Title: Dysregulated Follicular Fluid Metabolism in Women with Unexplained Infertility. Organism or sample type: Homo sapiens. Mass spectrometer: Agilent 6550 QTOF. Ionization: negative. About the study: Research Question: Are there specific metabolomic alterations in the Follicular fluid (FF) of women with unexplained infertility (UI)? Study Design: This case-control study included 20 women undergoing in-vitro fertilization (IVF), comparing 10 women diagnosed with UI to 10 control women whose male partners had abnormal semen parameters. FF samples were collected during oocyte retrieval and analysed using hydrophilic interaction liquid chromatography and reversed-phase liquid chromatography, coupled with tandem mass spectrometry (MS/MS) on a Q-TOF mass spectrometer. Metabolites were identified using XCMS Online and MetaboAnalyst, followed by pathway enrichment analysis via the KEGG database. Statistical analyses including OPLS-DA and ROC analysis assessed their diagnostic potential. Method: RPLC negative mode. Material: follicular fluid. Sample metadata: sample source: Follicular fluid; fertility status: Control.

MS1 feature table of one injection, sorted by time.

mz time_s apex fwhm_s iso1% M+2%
406.9025 407 8.8e2 69 - -
428.9893 408 1.4e3 13 - -
268.9893 408 1.2e3 12 - -
345.1980 408 9.7e2 18 - -
132.9189 408 9.5e2 87 - -
486.2970 408 9.0e2 7 - -
177.8400 408 8.9e2 81 - -
245.0002 408 7.8e2 10 - -
168.9894 408 7.4e2 13 - -
225.8414 408 4.8e2 8 - -
424.1537 408 4.8e2 8 - -
417.2123 408 4.6e2 13 - -
490.9919 409 1.6e3 36 - -
549.0010 409 9.7e2 6 - -
581.0036 409 9.3e2 19 - -
294.9878 409 9.1e2 10 - -
194.9884 409 7.0e2 24 - -
412.2067 409 6.0e2 22 - -
463.0906 409 5.5e2 14 - -
642.9964 409 4.6e2 7 - -
308.8386 409 4.4e2 7 - -
316.9803 410 1.6e3 20 - -
334.9878 410 1.5e3 37 - -
178.9913 410 1.0e3 58 - -
214.9912 410 1.0e3 28 - -
481.0687 410 9.4e2 12 - -
200.9923 410 7.6e2 25 - -
287.2195 410 7.5e2 37 - -
429.2146 410 7.0e2 7 - -
605.0026 410 7.0e2 11 - -
222.9949 410 6.9e2 26 - -
193.0809 410 5.7e2 16 - -
241.1761 410 5.6e2 9 - -
380.9889 412 1.9e3 43 - -
527.0070 412 1.4e3 38 - -
248.9917 412 1.4e3 77 - -
525.0031 412 1.3e3 44 - -
565.0059 412 1.2e3 47 - -
411.1921 412 9.7e2 32 - -
131.8879 412 9.4e2 232 - -
510.2710 412 7.6e2 18 - -
141.8670 412 5.9e2 27 - -
483.1569 412 5.8e2 27 - -
377.0823 412 5.5e2 9 - -
186.8724 412 4.6e2 11 - -
537.2306 412 3.9e2 9 - -
290.9866 413 1.4e3 45 - -
208.9814 413 6.4e2 11 - -
130.9231 413 6.1e2 14 - -
309.2042 413 5.7e2 20 - -
613.0070 413 5.5e2 28 - -
641.0149 413 5.4e2 15 - -
329.2298 413 4.9e2 21 - -
476.9969 415 1.3e3 28 - -
497.0020 415 1.2e3 62 - -
502.9998 415 1.1e3 26 - -
260.9887 415 7.3e2 9 - -
569.2431 415 6.8e2 25 - -
512.2888 418 1.9e3 28 - -
148.8883 418 1.5e3 54 - -
292.9838 418 1.4e3 147 - -
244.9859 418 1.3e3 18 - -
332.9824 418 1.3e3 21 - -
310.8348 418 1.0e3 67 - -
250.9939 418 9.8e2 26 - -
713.4656 418 9.2e2 11 - -
500.2847 418 8.6e2 32 - -
188.9937 418 8.3e2 22 - -
595.0025 418 7.1e2 21 - -
619.0188 418 6.8e2 11 - -
202.9884 418 6.4e2 9 - -
485.0751 418 6.2e2 14 - -
346.8894 418 5.7e2 15 - -
622.3177 418 5.5e2 25 - -
613.2199 418 5.1e2 13 - -
202.9235 418 4.9e2 20 - -
178.9233 418 4.7e2 21 - -
205.8357 418 4.4e2 10 - -
509.2683 419 2.0e3 27 - -
366.9876 419 1.6e3 62 - -
507.0007 419 1.4e3 54 - -
246.9921 419 1.1e3 7 - -
607.0183 419 8.6e2 7 - -
483.0708 419 8.0e2 42 - -
176.9958 419 7.5e2 33 - -
176.9234 419 7.0e2 21 - -
172.9236 419 5.1e2 36 - -
513.2754 419 5.0e2 13 - -
229.8798 419 4.8e2 14 - -
318.9868 420 1.5e3 121 - -
311.2180 420 1.5e3 31 - -
180.9850 420 1.3e3 11 - -
226.8647 420 1.3e3 107 - -
482.2623 420 1.2e3 16 - -
616.9979 420 6.8e2 12 - -
325.1970 420 6.7e2 32 - -
526.2429 420 5.5e2 16 - -
312.8351 420 5.2e2 34 - -
327.2153 420 4.6e2 21 - -
496.9935 421 1.5e3 25 - -
508.9981 421 1.3e3 17 - -
245.0889 421 1.2e3 97 - -
539.0098 421 1.2e3 15 - -
529.0014 421 1.2e3 8 - -
603.0106 421 8.3e2 8 - -
386.2018 421 7.0e2 15 - -
514.2780 421 6.5e2 26 - -
613.2300 421 6.3e2 17 - -
226.9857 421 6.1e2 15 - -
528.2556 421 3.7e2 9 - -
499.2805 422 2.2e3 33 - -
330.9866 422 1.7e3 69 - -
555.0052 422 1.6e3 9 - -
230.9858 422 1.4e3 84 - -
190.8890 422 1.2e3 98 - -
447.2894 422 1.1e3 22 - -
236.9885 422 1.1e3 17 - -
240.9901 422 1.0e3 14 - -
493.2768 422 6.8e2 14 - -
633.0092 422 6.4e2 11 - -
152.9896 422 5.2e2 11 - -
573.0127 424 1.1e3 17 - -
291.0034 424 1.1e3 11 - -
234.9983 424 1.1e3 11 - -
190.9929 424 8.5e2 13 - -
138.9186 424 8.2e2 81 - -
179.8402 424 7.0e2 16 - -
236.8944 424 5.0e2 8 - -
233.1519 424 4.4e2 10 - -
489.3008 424 4.2e2 22 - -
516.9984 427 1.5e3 62 - -
583.2501 427 1.3e3 36 51 -
559.0060 427 1.2e3 23 - -
194.8912 427 9.2e2 48 - -
448.1320 427 8.9e2 40 - -
623.0120 427 7.4e2 34 - -
474.2335 427 7.2e2 29 - -
164.9244 427 6.4e2 48 - -
200.9206 427 5.6e2 33 - -
262.7824 427 5.0e2 16 - -
376.9885 429 1.9e3 103 - -
468.9930 429 1.8e3 10 - -
424.9914 429 1.7e3 25 - -
565.0141 429 1.5e3 13 - -
639.0123 429 7.8e2 27 - -
345.2033 429 7.7e2 68 - -
619.0089 429 7.6e2 18 - -
679.0148 429 5.2e2 14 - -
352.9876 430 1.5e3 71 - -
282.9837 430 1.4e3 48 - -
284.9890 430 1.3e3 14 - -
228.8629 430 1.3e3 28 - -
258.9967 430 9.6e2 8 - -
128.9937 430 7.3e2 81 - -
132.9888 430 7.2e2 57 - -
481.0667 430 7.0e2 31 - -
975.4251 430 6.5e2 21 - -
654.2722 430 6.0e2 12 - -
152.8807 431 1.9e3 161 - -
428.2138 431 1.8e3 52 - -
402.9900 431 1.5e3 16 - -
540.9982 431 1.3e3 13 - -
312.9900 431 1.3e3 13 - -
192.8899 431 1.2e3 81 - -
228.8606 431 1.1e3 28 - -
977.4388 431 1.0e3 25 55 -
330.9195 431 8.4e2 40 - -
429.2058 431 7.5e2 12 - -
173.8350 431 5.6e2 27 - -
178.8801 431 5.5e2 19 - -
368.9891 432 2.3e3 156 - -
340.9875 432 2.1e3 95 - -
390.9918 432 1.8e3 25 - -
446.9954 432 1.6e3 60 - -
488.2974 432 1.5e3 38 - -
525.0031 432 1.4e3 19 - -
467.2785 432 1.4e3 22 - -
260.9897 432 1.1e3 51 - -
258.9789 432 1.0e3 11 - -
383.1462 432 8.9e2 19 - -
487.0787 432 5.6e2 14 - -
356.9897 434 1.9e3 97 - -
316.9860 434 1.9e3 58 - -
324.9889 434 1.7e3 114 - -
306.9897 434 1.4e3 54 - -
262.9916 434 1.1e3 44 - -
198.9962 434 1.0e3 59 - -
210.9933 434 9.3e2 37 - -
565.2964 434 8.7e2 26 - -
283.1889 434 6.4e2 16 - -
178.9214 434 5.3e2 31 - -
607.2586 437 2.1e3 29 49 -
653.2654 437 1.7e3 26 - -
338.9884 437 1.5e3 38 - -
224.9934 437 1.4e3 124 - -
218.9877 437 1.2e3 36 - -
593.0098 437 1.2e3 38 - -
625.0101 437 8.3e2 11 - -
553.2507 437 7.9e2 28 - -
627.0048 437 7.7e2 13 - -
